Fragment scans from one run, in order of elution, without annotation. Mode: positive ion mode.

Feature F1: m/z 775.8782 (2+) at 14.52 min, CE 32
* 397.9075[0.15]
* 435.9253[0.11]
* 439.9155[1.00]
* 440.9187[0.22]
* 453.9197[0.15]
* 584.9125[0.18]
* 598.8897[0.95]
* 599.8871[0.40]
* 600.8926[0.15]
* 612.8854[0.18]
* 757.8627[0.42]
* 758.8710[0.20]
* 761.8619[0.14]
* 920.8432[0.13]

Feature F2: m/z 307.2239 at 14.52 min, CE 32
* 80.9482[0.18]
* 84.9372[0.06]
* 84.9589[0.08]
* 202.8726[0.09]
* 204.8734[0.06]
* 218.8715[0.07]
* 220.8786[0.15]
* 221.8825[0.07]
* 222.8809[0.08]
* 242.9032[0.06]
* 275.1974[0.11]
* 278.8513[0.09]
* 302.8223[0.06]
* 307.2282[1.00]

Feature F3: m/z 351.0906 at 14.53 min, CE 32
* 80.9478[0.03]
* 202.8738[0.15]
* 218.8687[0.17]
* 219.1755[0.03]
* 219.8711[0.04]
* 220.8850[0.13]
* 230.8677[0.03]
* 242.9044[0.03]
* 274.9783[0.04]
* 304.9435[0.16]
* 319.1956[0.05]
* 322.9549[0.21]
* 340.9641[0.03]
* 351.0891[1.00]

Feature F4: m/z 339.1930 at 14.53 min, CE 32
* 339.0622[0.01]
* 339.2505[1.00]

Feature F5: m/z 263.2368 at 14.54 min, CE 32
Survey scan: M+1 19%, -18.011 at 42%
* 67.0544[0.28]
* 81.0699[0.53]
* 84.9604[0.23]
* 95.0855[0.55]
* 109.1012[0.40]
* 119.0855[0.23]
* 121.1015[0.32]
* 123.1173[0.29]
* 133.1017[0.34]
* 135.1168[0.21]
* 147.1165[0.28]
* 161.1332[0.23]
* 208.8833[0.23]
* 245.2263[1.00]

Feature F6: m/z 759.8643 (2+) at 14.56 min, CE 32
* 397.9026[0.10]
* 405.8730[0.13]
* 435.9221[0.10]
* 439.9159[0.43]
* 440.9185[0.08]
* 453.9306[0.11]
* 584.9002[0.11]
* 596.8943[0.20]
* 598.8908[1.00]
* 599.8932[0.32]
* 600.8996[0.08]
* 612.8861[0.10]
* 757.8660[0.26]
* 920.8439[0.08]

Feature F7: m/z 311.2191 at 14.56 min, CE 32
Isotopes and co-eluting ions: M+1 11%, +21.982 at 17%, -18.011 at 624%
* 73.0464[0.02]
* 80.9476[0.04]
* 82.9454[0.02]
* 84.9598[0.03]
* 91.0573[0.02]
* 96.9370[0.02]
* 107.0528[0.02]
* 208.8828[0.02]
* 224.8811[0.01]
* 225.0439[0.06]
* 241.0372[0.03]
* 282.8456[0.02]
* 296.9150[0.03]
* 311.2185[1.00]

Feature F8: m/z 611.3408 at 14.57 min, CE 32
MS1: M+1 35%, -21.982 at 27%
* 67.9227[0.03]
* 67.9297[0.02]
* 80.9479[0.04]
* 93.0781[0.02]
* 279.1595[0.02]
* 539.2562[0.03]
* 611.3408[1.00]

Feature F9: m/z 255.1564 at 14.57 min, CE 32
* 80.9478[0.13]
* 84.9598[1.00]
* 139.0732[0.15]
* 164.9882[0.22]
* 190.9689[0.14]
* 194.9990[0.27]
* 196.9566[0.14]
* 208.9792[0.44]
* 213.0103[0.52]
* 222.9937[0.56]
* 226.9826[0.28]
* 231.0216[0.12]
* 240.9392[0.15]
* 241.0047[0.44]

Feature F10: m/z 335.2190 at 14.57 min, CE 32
* 80.9474[0.08]
* 91.0544[0.13]
* 218.8864[0.05]
* 219.1727[0.09]
* 303.1432[0.07]
* 317.2033[0.06]
* 335.2184[1.00]

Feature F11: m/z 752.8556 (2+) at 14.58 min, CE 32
* 291.8058[0.10]
* 405.8693[0.12]
* 435.9093[0.14]
* 439.9163[0.55]
* 440.9137[0.14]
* 453.9375[0.15]
* 552.8473[0.17]
* 584.8792[0.16]
* 596.8979[0.16]
* 598.8887[1.00]
* 599.8881[0.25]
* 600.8917[0.16]
* 711.8114[0.19]
* 757.8588[0.12]

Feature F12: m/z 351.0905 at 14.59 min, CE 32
* 80.9467[0.03]
* 84.9379[0.03]
* 201.8673[0.04]
* 202.8743[0.17]
* 218.8687[0.17]
* 219.8727[0.04]
* 220.8842[0.17]
* 258.8622[0.04]
* 272.9807[0.04]
* 274.9783[0.06]
* 304.9416[0.18]
* 322.9577[0.20]
* 337.1283[0.03]
* 351.0898[1.00]

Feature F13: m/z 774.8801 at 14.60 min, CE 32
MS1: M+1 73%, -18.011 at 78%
* 184.0734[0.37]
* 291.8043[0.30]
* 397.9016[0.26]
* 437.9235[0.21]
* 439.9111[1.00]
* 598.8901[0.66]
* 599.8798[0.24]

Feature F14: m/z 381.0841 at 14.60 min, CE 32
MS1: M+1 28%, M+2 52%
* 80.9477[0.66]
* 100.1120[0.85]
* 126.0663[1.00]
* 297.8794[0.31]
* 319.2558[0.33]
* 321.1282[0.46]

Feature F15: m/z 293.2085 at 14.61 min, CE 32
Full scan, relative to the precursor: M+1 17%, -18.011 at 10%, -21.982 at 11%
* 67.9352[0.02]
* 71.0858[0.02]
* 80.9482[0.02]
* 84.9376[0.02]
* 84.9597[0.03]
* 149.0237[0.26]
* 202.8745[0.07]
* 203.8809[0.04]
* 218.8694[0.06]
* 220.8821[0.13]
* 230.8823[0.02]
* 264.8258[0.06]
* 275.1997[0.03]
* 293.2123[1.00]

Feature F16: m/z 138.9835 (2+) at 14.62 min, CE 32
* 108.4992[1.00]
* 143.3443[0.91]
* 198.4162[0.90]
* 240.0228[0.93]

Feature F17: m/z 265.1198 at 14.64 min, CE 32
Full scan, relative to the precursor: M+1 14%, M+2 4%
* 57.0704[0.08]
* 72.9372[0.14]
* 84.9593[0.12]
* 146.9744[0.14]
* 202.9853[0.07]
* 206.8676[0.14]
* 208.8847[0.07]
* 218.8712[0.08]
* 220.9463[0.11]
* 220.9972[0.19]
* 227.9520[0.19]
* 234.9621[0.09]
* 236.9545[0.14]
* 265.1207[1.00]

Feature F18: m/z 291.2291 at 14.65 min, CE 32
* 102.9479[0.07]
* 176.0820[0.09]
* 190.8714[0.06]
* 202.8736[0.08]
* 208.8845[0.14]
* 218.8674[0.35]
* 219.8723[0.08]
* 220.8841[0.14]
* 249.1860[0.20]
* 259.1179[0.08]
* 262.8274[0.08]
* 263.8292[0.06]
* 276.9468[0.08]
* 291.2268[1.00]

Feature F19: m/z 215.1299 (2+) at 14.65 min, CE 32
* 57.0702[0.05]
* 84.9595[0.06]
* 99.0803[0.12]
* 111.0053[0.04]
* 124.0465[0.05]
* 168.9249[0.08]
* 182.9415[0.11]
* 183.0287[0.04]
* 187.0257[0.06]
* 188.0249[0.04]
* 189.0182[0.05]
* 200.9509[0.06]
* 215.1259[1.00]
* 219.0276[0.05]

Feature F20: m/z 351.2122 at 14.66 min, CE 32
* 155.0306[0.17]
* 201.8666[0.13]
* 202.8742[0.66]
* 203.8789[0.15]
* 218.8681[0.71]
* 219.8745[0.13]
* 220.8838[0.72]
* 274.9805[0.18]
* 304.9423[0.68]
* 307.1831[0.37]
* 319.1999[0.16]
* 322.9551[1.00]
* 337.2016[0.39]
* 339.1685[0.24]

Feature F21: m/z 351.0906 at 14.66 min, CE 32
* 67.9351[0.03]
* 80.9477[0.03]
* 201.8675[0.04]
* 202.8730[0.16]
* 218.8691[0.19]
* 219.8780[0.03]
* 220.8841[0.19]
* 272.9835[0.03]
* 274.9785[0.05]
* 304.9423[0.16]
* 307.1839[0.04]
* 322.9551[0.26]
* 337.1977[0.06]
* 351.0900[1.00]

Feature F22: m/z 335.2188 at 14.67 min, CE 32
* 80.9480[0.02]
* 91.0541[0.04]
* 104.9944[0.01]
* 133.8761[0.01]
* 204.8727[0.02]
* 216.8751[0.02]
* 303.1394[0.02]
* 317.2141[0.03]
* 320.9579[0.02]
* 335.2191[1.00]

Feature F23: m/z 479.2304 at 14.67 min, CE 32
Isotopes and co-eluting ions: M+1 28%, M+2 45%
* 69.8796[0.09]
* 355.1548[0.15]
* 389.1607[0.17]
* 427.1766[0.14]
* 447.2041[1.00]
* 465.2145[0.63]

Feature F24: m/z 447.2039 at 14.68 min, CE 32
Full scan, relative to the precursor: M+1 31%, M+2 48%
* 80.9480[0.44]
* 82.9452[0.27]
* 184.0742[0.24]
* 355.1631[0.40]
* 371.1576[0.23]
* 389.1662[0.23]
* 445.1815[0.43]
* 447.2094[1.00]

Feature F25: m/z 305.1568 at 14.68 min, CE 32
* 51.9404[0.12]
* 67.9349[0.20]
* 201.8654[0.26]
* 202.8731[0.68]
* 203.8777[0.19]
* 216.8897[0.14]
* 218.8684[0.91]
* 219.8748[0.29]
* 220.8837[1.00]
* 221.8849[0.09]
* 234.8996[0.15]
* 242.9031[0.14]
* 276.8541[0.16]
* 290.9626[0.29]

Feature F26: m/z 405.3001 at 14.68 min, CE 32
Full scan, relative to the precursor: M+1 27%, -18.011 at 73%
* 80.9478[0.88]
* 139.0707[0.54]
* 355.2651[0.54]
* 373.1760[1.00]

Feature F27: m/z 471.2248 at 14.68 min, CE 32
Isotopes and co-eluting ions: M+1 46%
* 59.9016[0.31]
* 80.9477[1.00]
* 274.3441[0.35]
* 365.3748[0.30]
* 435.2456[0.54]

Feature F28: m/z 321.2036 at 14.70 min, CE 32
* 72.9375[0.13]
* 146.9821[1.00]
* 188.8761[0.16]
* 203.0428[0.18]
* 204.8726[0.26]
* 206.8885[0.32]
* 216.8775[0.18]
* 220.8697[0.19]
* 221.0559[0.14]
* 222.8837[0.29]
* 261.1449[0.15]
* 275.8308[0.15]
* 289.1773[0.42]
* 306.9448[0.29]

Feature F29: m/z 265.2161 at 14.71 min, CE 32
* 72.9369[0.66]
* 81.0698[0.68]
* 95.0856[0.85]
* 96.9377[0.75]
* 107.0853[0.97]
* 109.1014[0.53]
* 121.1016[0.52]
* 146.9753[1.00]
* 202.9848[0.75]
* 208.8832[0.74]
* 220.9973[0.96]
* 224.8791[0.56]
* 227.9514[0.83]
* 236.9563[0.80]

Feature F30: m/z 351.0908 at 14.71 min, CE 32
* 201.8655[0.05]
* 202.8735[0.22]
* 203.8782[0.04]
* 218.8688[0.24]
* 219.8769[0.04]
* 220.8843[0.21]
* 258.8647[0.03]
* 274.9801[0.06]
* 304.9412[0.26]
* 305.1194[0.06]
* 319.2248[0.04]
* 322.9540[0.30]
* 336.9402[0.03]
* 351.0920[1.00]

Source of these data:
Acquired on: Thermo Q Exactive HF-X Orbitrap
Sample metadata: run type: pooled QC; material: Seminal plasma; chromatography: Reversed phase; Acquity UPLC HSS T3 C18 (100 x 2.1mm, 1.8um)
Study: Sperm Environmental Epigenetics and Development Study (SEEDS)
